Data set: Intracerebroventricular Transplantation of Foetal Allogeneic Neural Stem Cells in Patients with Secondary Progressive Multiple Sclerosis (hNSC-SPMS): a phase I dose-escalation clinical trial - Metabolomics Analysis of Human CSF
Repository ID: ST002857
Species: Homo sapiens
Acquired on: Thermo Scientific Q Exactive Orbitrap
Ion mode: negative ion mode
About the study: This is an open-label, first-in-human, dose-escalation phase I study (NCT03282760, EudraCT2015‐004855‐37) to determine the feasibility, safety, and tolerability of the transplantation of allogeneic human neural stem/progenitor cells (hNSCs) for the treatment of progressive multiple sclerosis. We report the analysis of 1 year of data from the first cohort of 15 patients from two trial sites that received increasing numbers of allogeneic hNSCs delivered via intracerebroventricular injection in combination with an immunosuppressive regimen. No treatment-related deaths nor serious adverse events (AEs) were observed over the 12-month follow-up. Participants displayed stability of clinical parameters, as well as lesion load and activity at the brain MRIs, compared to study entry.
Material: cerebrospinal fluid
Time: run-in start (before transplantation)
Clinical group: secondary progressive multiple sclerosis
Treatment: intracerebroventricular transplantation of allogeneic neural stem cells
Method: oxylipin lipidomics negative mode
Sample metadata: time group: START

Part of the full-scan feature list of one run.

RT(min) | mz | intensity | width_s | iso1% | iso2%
4.51 | 153.1023 | 3.2e4 | 19 | - | -
4.52 | 447.0642 | 2.7e5 | 6 | 40 | -
4.52 | 409.0217 | 1.1e5 | 4 | 39 | 40
4.52 | 441.2522 | 9.0e4 | 2 | - | -
4.52 | 423.0450 | 6.4e4 | 2 | - | -
4.52 | 463.0773 | 4.2e4 | 5 | 48 | -
4.52 | 372.0658 | 3.5e4 | 15 | - | -
4.52 | 158.8922 | 2.7e4 | 19 | - | -
4.52 | 433.0305 | 2.2e4 | 4 | - | -
4.52 | 369.1271 | 9.5e4 | 7 | - | -
4.52 | 311.7428 | 3.4e4 | 3 | - | -
4.52 | 164.9264 | 3.1e4 | 19 | - | -
4.52 | 223.3758 | 2.9e4 | 3 | - | -
4.52 | 423.1811 | 2.7e4 | 3 | - | -
4.52 | 310.6003 | 2.5e4 | 2 | - | -
4.52 | 187.1333 | 2.4e4 | 18 | - | -
4.52 | 160.9726 | 2.1e4 | 17 | - | -
4.52 | 163.0867 | 2.0e4 | 19 | - | -
4.52 | 169.0861 | 2.0e4 | 14 | - | -
4.53 | 159.9780 | 4.1e4 | 23 | - | -
4.53 | 149.0710 | 3.7e4 | 19 | - | -
4.53 | 316.9479 | 2.9e4 | 18 | - | -
4.53 | 173.0298 | 2.0e4 | 17 | - | -
4.53 | 271.2280 | 7.1e4 | 3 | - | -
4.53 | 449.0612 | 6.2e4 | 3 | 29 | -
4.53 | 414.3223 | 4.7e4 | 3 | - | -
4.53 | 201.1127 | 2.6e4 | 18 | - | -
4.53 | 289.9370 | 2.6e4 | 18 | - | -
4.54 | 345.1321 | 6.6e4 | 3 | - | -
4.54 | 313.0432 | 3.9e4 | 8 | - | -
4.54 | 327.0941 | 3.3e4 | 3 | - | -
4.55 | 203.0596 | 3.8e4 | 19 | - | -
4.55 | 525.0405 | 3.7e4 | 2 | 37 | -
4.55 | 303.9888 | 3.2e4 | 17 | - | -
4.55 | 499.0720 | 2.8e4 | 3 | - | -
4.55 | 789.4226 | 2.6e4 | 3 | - | -
4.55 | 153.0660 | 2.3e4 | 18 | - | -
4.55 | 341.2697 | 5.6e4 | 2 | 25 | -
4.55 | 612.3310 | 2.6e4 | 2 | - | -
4.57 | 485.0203 | 2.7e4 | 3 | - | -
4.57 | 564.3309 | 2.0e4 | 2 | - | -
4.57 | 405.0351 | 2.8e4 | 4 | - | -
4.57 | 105.0445 | 2.4e4 | 18 | - | -
4.58 | 407.2571 | 1.4e5 | 2 | 27 | 34
4.58 | 179.0556 | 2.8e4 | 2 | - | -
4.58 | 297.2436 | 1.4e5 | 11 | 21 | -
4.58 | 409.2728 | 9.2e4 | 2 | 25 | 32
4.58 | 523.0621 | 6.2e4 | 4 | - | -
4.58 | 525.0599 | 2.0e4 | 3 | - | -
4.60 | 305.1760 | 2.1e5 | 8 | 18 | -
4.60 | 503.2863 | 3.1e4 | 2 | - | -
4.60 | 373.1630 | 2.3e4 | 8 | - | -
4.60 | 307.0473 | 4.3e4 | 6 | - | -
4.60 | 411.1578 | 3.4e4 | 18 | - | -
4.60 | 233.0281 | 3.4e4 | 4 | - | -
4.60 | 577.0862 | 2.6e4 | 6 | - | -
4.60 | 291.0162 | 2.5e4 | 4 | - | -
4.61 | 463.2340 | 6.3e4 | 19 | - | -
4.61 | 295.2281 | 4.3e4 | 4 | - | -
4.62 | 407.1455 | 2.2e5 | 2 | 20 | 31
4.62 | 300.0435 | 1.3e5 | 3 | - | -
4.62 | 243.1965 | 1.2e5 | 2 | 14 | -
4.62 | 316.0570 | 8.2e4 | 3 | - | -
4.62 | 425.0713 | 7.1e4 | 3 | 26 | -
4.62 | 588.3313 | 6.2e4 | 2 | 34 | -
4.62 | 301.0407 | 5.5e4 | 2 | - | -
4.62 | 317.0543 | 5.3e4 | 3 | - | -
4.62 | 424.0743 | 4.6e4 | 2 | - | -
4.62 | 155.0816 | 4.3e4 | 19 | - | -
4.62 | 218.9819 | 3.8e4 | 19 | - | -
4.62 | 365.0346 | 3.8e4 | 3 | - | -
4.62 | 199.1697 | 2.6e4 | 5 | - | -
4.62 | 477.1289 | 2.4e4 | 17 | - | -
4.62 | 524.2782 | 2.3e4 | 2 | - | -
4.62 | 335.1175 | 2.0e4 | 3 | - | -
4.62 | 433.0120 | 8.2e4 | 6 | 30 | -
4.62 | 479.0176 | 4.6e4 | 3 | - | -
4.62 | 121.0395 | 3.7e4 | 19 | - | -
4.62 | 127.0368 | 2.4e4 | 17 | - | -
4.62 | 133.0396 | 2.2e4 | 18 | - | -
4.63 | 159.0085 | 2.5e4 | 5 | - | -
4.64 | 581.0496 | 4.7e4 | 3 | - | -
4.64 | 662.0562 | 3.1e4 | 3 | 63 | 56
4.64 | 645.0661 | 2.6e5 | 2 | 58 | 39
4.64 | 667.0485 | 1.5e5 | 2 | 45 | 29
4.64 | 418.9585 | 1.3e5 | 2 | 34 | 23
4.64 | 689.0929 | 7.3e4 | 3 | 65 | 44
4.64 | 759.0437 | 6.8e4 | 3 | 67 | 52
4.64 | 576.9973 | 4.9e4 | 2 | 57 | 34
4.64 | 713.0532 | 3.6e4 | 3 | 48 | -
4.64 | 683.0932 | 3.2e4 | 2 | 44 | -
4.64 | 249.9781 | 2.9e4 | 18 | - | -
4.64 | 569.0679 | 2.0e4 | 5 | - | -
4.65 | 323.1900 | 1.1e5 | 3 | 17 | -
4.65 | 205.1592 | 5.9e4 | 2 | - | -
4.65 | 166.0864 | 3.6e4 | 20 | - | -
4.66 | 335.1900 | 1.6e5 | 2 | 16 | 19
4.66 | 257.2122 | 2.1e4 | 12 | - | -
4.66 | 564.3310 | 1.2e5 | 2 | 28 | -
4.66 | 499.0722 | 3.5e4 | 5 | 38 | -
4.66 | 436.2553 | 2.7e4 | 4 | - | -
4.66 | 134.0348 | 2.3e4 | 18 | - | -
4.66 | 600.1100 | 2.1e4 | 6 | - | -
4.67 | 241.0388 | 2.1e5 | 3 | - | -
4.67 | 403.0922 | 5.8e4 | 2 | - | -
4.67 | 627.1462 | 4.1e4 | 2 | 41 | -
4.67 | 449.0978 | 3.7e4 | 2 | - | -
4.67 | 242.0377 | 3.5e4 | 2 | - | -
4.67 | 243.0356 | 2.1e4 | 4 | - | -
4.68 | 583.1196 | 3.1e5 | 2 | 50 | 32
4.68 | 573.0908 | 1.8e5 | 3 | 39 | 55
4.68 | 537.1141 | 5.7e4 | 2 | 51 | 36
4.68 | 317.0370 | 5.2e4 | 3 | - | -
4.68 | 379.1891 | 4.3e4 | 3 | 26 | -
4.68 | 399.2752 | 4.1e4 | 2 | - | -
4.68 | 223.3766 | 3.1e4 | 3 | - | -
4.68 | 165.0658 | 2.6e4 | 13 | - | -
4.68 | 239.4456 | 2.0e4 | 3 | - | -
4.69 | 527.0206 | 4.6e4 | 3 | 50 | 32
4.69 | 171.0191 | 2.1e4 | 18 | - | -
4.69 | 495.0492 | 2.7e5 | 2 | 40 | 24
4.70 | 299.2593 | 1.9e5 | 3 | 17 | -
4.70 | 449.0435 | 9.1e4 | 3 | 31 | 19
4.70 | 485.0203 | 4.8e4 | 2 | 42 | 66
4.70 | 143.0451 | 4.2e4 | 24 | - | -
4.70 | 240.0639 | 4.0e4 | 5 | - | -
4.70 | 560.3807 | 2.5e4 | 2 | - | -
4.70 | 164.8947 | 2.4e4 | 18 | - | -
4.71 | 259.1190 | 4.9e4 | 2 | - | -
4.71 | 461.1590 | 4.3e4 | 8 | - | -
4.71 | 183.0111 | 2.7e4 | 8 | - | -
4.72 | 389.0413 | 3.8e4 | 8 | - | -
4.72 | 345.2285 | 2.2e4 | 2 | - | -
4.72 | 393.1719 | 3.0e5 | 9 | 20 | -
4.72 | 493.0697 | 1.6e5 | 2 | 37 | 22
4.72 | 361.1668 | 4.9e4 | 3 | - | -
4.72 | 116.9196 | 3.6e4 | 17 | - | -
4.72 | 398.3275 | 2.9e4 | 4 | - | -
4.72 | 327.2540 | 2.9e4 | 3 | - | -
4.72 | 483.0409 | 2.6e4 | 2 | - | -
4.73 | 367.2162 | 5.1e4 | 3 | - | -
4.73 | 328.1837 | 3.9e4 | 8 | - | -
4.73 | 653.3020 | 3.0e4 | 3 | 31 | -
4.73 | 425.1098 | 2.5e4 | 8 | - | -
4.74 | 115.9194 | 2.2e5 | 18 | - | -
4.74 | 499.0722 | 5.7e4 | 3 | 40 | 43
4.74 | 509.1004 | 3.4e4 | 3 | 40 | -
4.76 | 411.2424 | 2.6e4 | 3 | - | -
4.76 | 451.0231 | 2.5e4 | 3 | - | -
4.76 | 523.0622 | 3.0e5 | 2 | 42 | 31
4.76 | 559.0391 | 2.3e4 | 3 | - | -
4.76 | 333.1378 | 2.1e4 | 5 | - | -
4.76 | 295.0317 | 2.0e4 | 3 | - | -
4.77 | 271.2281 | 1.2e5 | 3 | 21 | -
4.77 | 331.2126 | 4.3e4 | 2 | - | -
4.77 | 159.0085 | 2.3e4 | 1 | - | -
4.78 | 659.1183 | 1.5e5 | 2 | 56 | 42
4.78 | 525.0411 | 9.0e4 | 2 | 47 | 30
4.78 | 649.0891 | 4.7e4 | 2 | 56 | 97
4.78 | 595.1005 | 3.2e4 | 3 | - | -
4.78 | 434.9910 | 3.0e4 | 2 | - | -
4.78 | 571.0469 | 2.9e4 | 2 | - | -
4.78 | 585.4485 | 2.5e4 | 3 | - | -
4.78 | 303.1814 | 2.1e4 | 1 | - | -
4.78 | 383.1430 | 7.3e4 | 8 | - | -
4.78 | 385.1398 | 2.7e4 | 3 | - | -
4.78 | 437.1981 | 2.2e4 | 8 | - | -
4.79 | 407.0855 | 2.1e5 | 3 | 17 | -
4.79 | 493.1243 | 1.8e5 | 2 | 36 | 19
4.79 | 339.2905 | 8.1e4 | 2 | - | -
4.79 | 443.0624 | 7.3e4 | 1 | - | -
4.79 | 477.0751 | 6.4e4 | 1 | - | -
4.79 | 463.0595 | 2.3e4 | 1 | - | -
4.80 | 685.1159 | 1.0e5 | 2 | 69 | -
4.80 | 471.0799 | 5.4e4 | 1 | - | -
4.80 | 359.0475 | 4.3e4 | 2 | - | -
4.80 | 127.0389 | 2.0e4 | 15 | - | -
4.80 | 313.0425 | 3.0e5 | 2 | - | -
4.80 | 505.0518 | 8.8e4 | 9 | - | -
4.80 | 317.1970 | 5.8e4 | 1 | - | -
4.80 | 671.4169 | 5.7e4 | 2 | - | -
4.81 | 527.0202 | 1.6e5 | 2 | 36 | -
4.81 | 433.0117 | 1.2e5 | 4 | 16 | -
4.81 | 387.0611 | 9.7e4 | 2 | - | -
4.81 | 299.2590 | 1.2e5 | 3 | - | -
4.82 | 551.1478 | 2.6e5 | 4 | 50 | 29
4.82 | 613.0759 | 2.5e5 | 2 | 43 | -
4.82 | 137.0263 | 1.9e5 | 3 | - | -
4.82 | 227.0036 | 1.6e5 | 3 | - | -
4.82 | 242.0385 | 1.3e5 | 4 | - | -
4.82 | 226.0068 | 3.1e5 | 3 | - | -
4.82 | 210.0660 | 2.8e5 | 4 | - | -
4.82 | 169.0336 | 2.8e5 | 2 | - | -
4.82 | 150.9877 | 2.8e5 | 3 | - | -
4.82 | 431.0328 | 2.1e5 | 3 | - | -
4.82 | 284.0851 | 2.0e5 | 3 | - | -
4.82 | 118.9611 | 1.7e5 | 3 | - | -
4.82 | 207.0868 | 1.4e5 | 3 | - | -
4.82 | 192.9805 | 1.3e5 | 3 | - | -
4.82 | 300.0439 | 1.1e5 | 5 | - | -
